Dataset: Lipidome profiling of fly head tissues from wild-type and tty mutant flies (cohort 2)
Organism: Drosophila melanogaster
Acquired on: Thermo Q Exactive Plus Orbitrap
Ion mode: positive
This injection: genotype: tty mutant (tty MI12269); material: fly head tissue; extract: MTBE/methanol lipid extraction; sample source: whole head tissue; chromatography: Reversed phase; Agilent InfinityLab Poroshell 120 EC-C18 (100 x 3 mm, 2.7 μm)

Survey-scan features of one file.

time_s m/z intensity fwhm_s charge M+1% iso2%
541 930.565 8.2e5 6 - - -
541 422.323 6.2e5 12 - - -
541 574.401 4.7e5 13 - - -
541 321.239 3.2e5 12 - - -
541 356.248 2.9e5 10 - - -
541 438.306 2.6e5 9 - - -
541 859.581 2.2e5 7 - - -
541 814.037 2.1e5 11 - - -
541 484.258 1.7e5 5 - - -
541 338.107 1.3e5 10 - - -
542 512.306 2.1e5 13 - - -
542 441.376 1.4e5 8 - - -
542 836.050 1.4e5 10 - - -
542 951.544 4.1e5 8 1 43 -
542 353.266 3.3e5 7 - - -
542 346.331 2.2e5 12 - - -
543 512.415 5.2e5 16 - - -
543 814.552 4.2e5 12 - - -
543 826.543 1.8e5 14 - - -
543 335.219 1.5e5 5 - - -
543 1023.564 1.3e5 10 1 77 -
544 931.567 2.8e5 6 - - -
544 804.530 2.4e5 18 2 67 -
544 782.517 2.0e5 16 - - -
544 761.006 2.0e5 8 - - -
544 502.373 1.7e5 8 - - -
544 416.292 1.7e5 10 - - -
544 471.292 1.7e5 10 - - -
544 327.250 1.6e5 19 - - -
544 462.258 3.0e5 9 - - -
545 634.279 2.1e5 6 - - -
545 1013.655 1.7e5 6 - - -
545 333.282 1.5e5 8 - - -
545 310.206 1.2e6 14 - - -
545 993.590 7.9e5 15 1 53 -
545 393.239 7.1e5 29 - - -
545 411.250 5.9e5 18 1 19 -
545 374.326 5.4e5 13 - - -
545 971.608 4.4e5 7 1 67 -
545 428.277 4.2e5 22 - - -
